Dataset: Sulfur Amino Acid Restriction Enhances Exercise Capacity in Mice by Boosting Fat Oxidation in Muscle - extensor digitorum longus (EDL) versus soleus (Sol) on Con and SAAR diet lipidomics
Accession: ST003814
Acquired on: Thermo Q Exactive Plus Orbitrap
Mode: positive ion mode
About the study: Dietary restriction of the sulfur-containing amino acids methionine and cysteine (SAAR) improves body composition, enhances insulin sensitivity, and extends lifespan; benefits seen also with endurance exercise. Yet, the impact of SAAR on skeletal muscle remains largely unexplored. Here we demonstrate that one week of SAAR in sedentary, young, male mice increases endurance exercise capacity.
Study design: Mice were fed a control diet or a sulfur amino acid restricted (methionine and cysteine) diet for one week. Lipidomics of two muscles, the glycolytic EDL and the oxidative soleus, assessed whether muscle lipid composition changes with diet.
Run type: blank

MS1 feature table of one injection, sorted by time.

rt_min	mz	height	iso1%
11.69	759.714	4.5e4	-
11.69	565.518	4.2e4	-
11.69	610.576	3.9e4	-
11.69	526.482	3.8e4	-
11.69	888.774	3.5e4	-
11.69	374.326	3.5e4	-
11.69	418.243	3.4e4	-
11.69	589.516	3.2e4	-
11.71	469.385	6.3e4	-
11.71	644.494	4.5e4	-
11.71	593.441	4.4e4	-
11.71	583.548	4.2e4	-
11.73	447.403	1.1e5	-
11.73	334.307	9.8e4	-
11.73	251.200	4.2e4	-
11.73	566.280	4.1e4	-
11.73	848.629	3.4e4	-
11.73	646.378	3.4e4	-
11.76	519.513	7.5e4	-
11.76	446.347	5.9e4	-
11.76	476.321	4.4e4	-
11.76	589.947	4.2e4	-
11.76	741.708	4.1e4	-
11.76	490.337	4.0e4	-
11.76	835.731	3.4e4	-
11.76	454.373	3.3e4	-
11.78	547.519	5.8e4	-
11.78	828.718	4.9e4	-
11.78	764.705	4.2e4	-
11.78	381.297	4.2e4	-
11.78	594.972	4.0e4	-
11.78	689.019	3.9e4	-
11.78	656.529	3.9e4	-
11.78	305.156	3.7e4	-
11.81	458.419	5.1e4	-
11.81	659.480	4.5e4	-
11.81	273.166	4.2e4	-
11.81	906.670	2.6e4	-
11.83	964.712	4.7e4	-
11.83	680.637	3.6e4	-
11.83	594.943	3.2e4	-
11.83	584.524	3.0e4	-
11.83	324.325	2.9e4	-
11.85	494.565	1.0e5	-
11.85	362.216	5.4e4	-
11.85	326.313	4.3e4	-
11.85	443.182	3.9e4	-
11.88	554.905	9.4e4	-
11.88	643.576	9.2e4	52
11.88	364.159	6.7e4	-
11.88	476.306	5.9e4	-
11.88	615.945	5.7e4	-
11.88	269.247	4.9e4	-
11.88	532.384	4.7e4	-
11.88	462.305	4.7e4	-
11.88	253.104	4.7e4	-
11.88	376.232	4.6e4	-
11.90	268.263	2.2e5	-
11.90	442.326	1.4e5	-
11.90	296.294	1.4e5	-
11.90	411.393	1.3e5	-
11.90	528.410	7.7e4	-
11.90	283.282	6.9e4	-
11.90	552.196	6.9e4	-
11.90	339.140	6.6e4	-
11.90	647.643	6.1e4	-
11.90	474.305	4.5e4	-
11.93	254.247	2.3e5	-
11.93	478.864	6.4e4	-
11.93	360.103	5.9e4	-
11.93	861.196	5.8e4	-
11.93	773.616	4.8e4	-
11.93	425.213	4.7e4	-
11.95	403.377	1.5e5	-
11.95	369.383	1.5e5	-
11.95	425.359	7.7e4	-
11.95	407.312	6.2e4	-
11.97	338.144	2.2e5	31
11.97	420.403	1.9e5	22
11.97	338.542	1.9e5	-
11.97	489.312	7.2e4	-
11.97	269.135	5.7e4	-
11.97	420.245	4.9e4	-
11.97	552.534	4.9e4	-
11.97	626.571	4.6e4	-
11.97	645.625	4.4e4	-
11.97	385.182	3.8e4	-
12.00	490.315	6.0e4	-
12.00	549.415	4.9e4	-
12.00	689.019	3.9e4	-
12.00	558.326	3.5e4	-
12.02	363.156	2.0e5	-
12.02	705.635	8.4e4	-
12.02	405.299	4.9e4	-
12.02	381.187	4.2e4	-
12.04	339.141	5.9e4	-
12.04	568.529	5.0e4	-
12.04	690.019	4.3e4	-
12.04	558.420	4.3e4	-
12.04	458.310	4.2e4	-
12.04	443.182	4.1e4	-
12.04	698.368	3.7e4	-
12.04	400.320	3.4e4	-
12.04	474.342	3.3e4	-
12.07	822.186	1.5e5	43
12.07	471.213	1.5e5	35
12.07	763.702	9.7e4	46
12.07	762.127	9.5e4	-
12.07	451.338	9.0e4	-
12.07	706.326	6.2e4	-
12.07	353.156	5.3e4	-
12.07	840.775	5.1e4	-
12.07	637.467	4.5e4	-
12.07	719.620	4.4e4	-
12.07	419.225	4.0e4	-
12.07	646.378	3.7e4	-
12.07	381.297	3.6e4	-
12.09	850.250	2.3e5	70
12.09	411.346	1.6e5	-
12.09	874.759	1.0e5	-
12.09	834.729	7.9e4	-
12.09	295.114	6.6e4	-
12.09	740.597	6.4e4	-
12.09	751.070	5.3e4	-
12.09	692.015	5.2e4	-
12.09	888.775	5.0e4	-
12.09	762.680	5.0e4	-
12.09	269.210	4.9e4	-
12.09	744.679	4.7e4	-
12.09	392.227	4.5e4	-
12.09	251.200	4.5e4	-
12.09	329.156	4.4e4	-
12.09	476.284	4.4e4	-
12.09	446.274	4.0e4	-
12.09	624.591	3.9e4	-
12.09	710.024	3.8e4	-
12.09	687.603	3.7e4	-
12.09	290.159	3.4e4	-
12.11	590.195	2.1e5	21
12.11	386.271	1.6e5	-
12.11	570.545	5.5e4	-
12.11	321.239	5.5e4	-
12.11	404.263	4.1e4	-
12.11	708.027	3.7e4	-
12.14	799.693	7.0e4	-
12.14	792.735	4.9e4	-
12.14	527.434	4.9e4	-
12.14	682.596	4.7e4	-
12.14	746.561	4.0e4	-
12.14	502.337	3.9e4	-
12.16	658.996	5.9e4	-
12.16	500.336	4.2e4	-
12.16	285.130	3.5e4	-
12.16	388.268	3.3e4	-
12.19	727.710	5.8e4	-
12.19	766.530	5.0e4	-
12.19	371.326	4.6e4	-
12.19	463.377	4.2e4	-
12.19	448.290	4.1e4	-
12.21	359.351	1.3e5	-
12.21	423.177	5.3e4	-
12.21	552.534	5.3e4	-
12.21	680.637	4.9e4	-
12.21	659.481	4.7e4	-
12.21	309.130	3.7e4	-
12.23	623.385	2.4e5	44
12.23	695.677	2.2e5	51
12.23	710.712	2.1e5	52
12.23	736.728	1.7e5	55
12.23	682.681	8.2e4	47
12.23	619.611	7.6e4	-
12.23	719.675	5.7e4	-
12.23	474.305	3.7e4	-
12.26	733.691	1.0e5	-
12.26	628.498	5.0e4	-
12.26	444.331	4.7e4	-
12.26	254.247	3.8e4	-
12.26	796.749	3.8e4	-
12.28	488.394	8.3e4	-
12.28	702.218	4.4e4	-
12.28	432.258	4.1e4	-
12.28	711.343	4.1e4	-
12.28	681.995	3.7e4	-
12.30	523.299	1.5e5	40
12.30	326.341	5.6e4	-
12.30	357.318	5.1e4	-
12.30	844.748	4.5e4	-
12.33	767.675	1.2e5	58
12.33	358.308	7.2e4	-
12.33	536.165	5.9e4	-
12.33	472.435	3.0e4	-
12.35	716.664	2.0e5	57
12.35	788.686	1.6e5	46
12.35	688.633	1.2e5	47
12.35	772.691	1.1e5	60
12.35	610.576	7.2e4	-
12.35	701.025	5.9e4	-
12.35	593.905	4.8e4	-
12.35	761.581	4.6e4	97
12.35	430.258	4.6e4	-
12.35	520.332	4.1e4	-
12.35	434.274	3.9e4	-
12.38	695.548	9.0e4	-
12.38	267.119	5.9e4	-
12.38	784.691	4.2e4	-
12.38	381.318	3.8e4	-
12.38	656.530	3.8e4	-
12.40	531.474	1.4e5	-
12.40	477.466	7.2e4	-
12.40	571.460	4.1e4	-
12.40	318.263	3.6e4	-
12.42	498.451	2.2e5	32
12.42	509.492	8.6e4	-
12.42	875.762	5.5e4	-
12.42	491.481	5.4e4	-
12.42	579.534	4.9e4	-
12.42	281.247	3.8e4	-
12.42	295.226	3.8e4	-
12.45	526.519	6.6e4	-
12.45	749.685	6.0e4	-
12.45	581.560	5.7e4	-
12.45	459.325	3.7e4	-
12.45	537.534	3.6e4	-
12.45	764.706	3.5e4	-
12.45	460.326	3.5e4	-
12.45	504.316	3.5e4	-
12.45	547.403	3.5e4	-
12.47	496.508	2.2e5	40
12.47	352.357	1.1e5	-
12.47	506.420	9.8e4	37
12.47	636.628	9.0e4	-
12.47	549.523	7.5e4	-
12.47	745.091	7.0e4	75
12.47	566.586	6.2e4	-
12.47	443.182	3.3e4	-
12.47	446.274	3.3e4	-
12.50	441.296	1.0e5	-
12.50	566.550	9.7e4	-
12.50	840.775	4.4e4	-
12.50	710.024	4.0e4	-
12.52	600.467	6.9e4	-
12.52	831.773	4.5e4	-
12.54	792.708	4.9e4	-
12.54	549.415	4.6e4	-
12.54	311.294	4.4e4	-
12.57	518.420	7.0e4	-
12.57	318.938	4.5e4	-
12.57	462.305	4.3e4	-
12.59	750.743	2.1e5	56
12.59	765.761	5.3e4	-
12.59	620.290	4.2e4	-
12.59	360.207	4.2e4	-
12.59	762.556	4.1e4	-
12.59	828.753	4.1e4	-
12.59	762.697	3.5e4	-
12.61	762.743	5.0e4	-
12.61	594.972	4.5e4	-
12.61	362.329	3.8e4	-
12.64	705.633	7.2e4	-
12.64	710.489	4.9e4	-
12.64	425.214	4.4e4	-
12.64	321.239	4.0e4	-
12.66	665.432	1.8e5	48
12.66	687.414	6.3e4	-
12.66	934.639	5.6e4	-
12.66	738.520	5.2e4	-
12.66	394.177	5.0e4	-
12.66	584.524	4.7e4	-
12.69	682.459	2.2e5	38
12.69	752.536	2.0e5	57
12.69	421.328	1.4e5	-
12.69	828.718	1.3e5	46
12.69	765.660	1.2e5	47
12.69	399.346	1.2e5	-
12.69	651.639	1.2e5	48
12.69	764.536	8.4e4	-
12.69	400.287	7.9e4	-
12.69	701.025	5.6e4	-
12.69	842.733	5.5e4	-
12.71	700.634	1.8e5	-
12.71	742.681	8.7e4	-
12.71	624.591	8.4e4	-
12.71	498.487	8.3e4	-
12.71	779.676	7.8e4	44
12.71	520.435	7.1e4	-
12.71	798.707	5.6e4	-
12.71	441.393	5.1e4	-
12.71	364.159	4.7e4	-
12.71	814.701	4.3e4	-
12.71	311.145	3.6e4	-
12.73	488.394	1.4e5	29
12.73	626.215	5.8e4	-
12.73	481.461	4.3e4	-
12.76	591.429	3.3e4	-
12.78	924.269	1.6e5	77
12.78	433.330	1.3e5	-
12.78	698.454	6.5e4	-
12.78	681.428	4.9e4	-
12.78	339.140	4.7e4	-
12.78	293.208	4.3e4	-
12.78	527.434	4.1e4	-
12.78	764.707	3.8e4	-
12.81	693.589	7.1e4	-
12.81	654.602	6.6e4	-
12.81	561.560	5.3e4	-
12.81	395.333	5.0e4	-
12.81	717.668	4.9e4	-
12.81	463.425	4.4e4	-
12.81	490.337	4.0e4	-
12.81	528.498	3.3e4	-
12.83	371.333	8.4e4	-
12.83	680.479	5.1e4	-
12.83	690.018	5.1e4	-
12.83	488.357	4.0e4	-
12.83	441.187	3.7e4	-
12.85	360.207	4.3e4	-
12.85	547.287	4.1e4	-
12.85	284.266	4.1e4	-
12.85	418.243	3.7e4	-
12.85	670.337	3.6e4	-
12.88	677.692	5.0e4	-
12.88	689.019	4.1e4	-
12.88	692.014	3.8e4	-
12.90	448.290	4.2e4	-
12.90	383.334	4.1e4	-
12.90	558.420	3.5e4	-
12.93	584.524	4.6e4	-
12.93	520.332	4.3e4	-
12.93	444.331	3.1e4	-
12.95	623.312	1.3e5	-
12.95	439.377	1.1e5	-
12.95	780.567	7.6e4	-
12.95	500.467	6.3e4	-
12.95	689.981	5.4e4	-
12.95	283.114	4.6e4	-
12.95	840.776	4.3e4	-
12.95	518.259	3.6e4	-
12.97	666.427	1.9e5	53
12.97	679.448	1.7e5	52
12.97	766.552	1.5e5	63
12.97	736.505	1.5e5	-
12.97	338.284	1.2e5	-
12.97	688.983	5.2e4	-
12.97	792.736	5.1e4	-
12.97	319.283	5.0e4	-
13.00	671.383	4.8e4	-
13.00	637.468	4.7e4	-
13.00	446.289	4.7e4	-
13.00	719.619	4.4e4	-
13.00	964.713	3.7e4	-
13.02	888.775	4.7e4	-
13.02	446.310	4.7e4	-
13.02	261.148	4.6e4	-
13.02	407.333	4.5e4	-
13.02	502.337	3.6e4	-
13.05	478.367	2.4e5	36
13.05	430.258	4.4e4	-
13.07	764.706	4.6e4	-
13.07	413.361	4.2e4	-
13.09	794.805	6.2e4	-
13.09	781.457	5.5e4	-
13.09	474.305	4.4e4	-
13.09	602.353	4.3e4	-
13.09	476.320	4.1e4	-
13.12	810.765	2.2e5	65
13.12	824.780	2.2e5	57
13.12	838.795	1.1e5	47
13.12	796.749	8.8e4	-
13.12	751.560	7.0e4	-
13.12	878.045	5.2e4	-
13.14	798.764	1.3e5	62
13.14	612.591	3.9e4	-
13.14	396.331	3.8e4	-
13.14	762.698	3.7e4	-
13.16	755.742	1.7e5	-
13.16	512.503	8.4e4	-
13.16	483.408	4.2e4	-
13.16	558.420	3.5e4	-
13.19	397.349	5.6e4	-
13.21	814.775	1.6e5	54
13.21	685.057	1.3e5	-
13.21	820.739	1.1e5	-
13.21	873.782	8.6e4	-
13.21	812.706	7.4e4	-
13.21	318.190	6.1e4	-
13.21	344.315	5.8e4	-
13.23	685.045	2.2e5	54
13.23	812.722	2.0e5	66
13.23	638.607	9.4e4	62
13.26	569.362	1.9e5	-
13.26	648.522	1.1e5	-
13.26	620.491	1.1e5	-
13.26	886.795	9.7e4	-
13.26	681.578	9.4e4	-
13.26	641.491	6.8e4	-
13.26	948.718	5.1e4	-
13.28	686.194	2.2e5	53
13.28	627.475	2.0e5	53
13.28	872.779	1.5e5	-
13.28	822.706	8.6e4	68
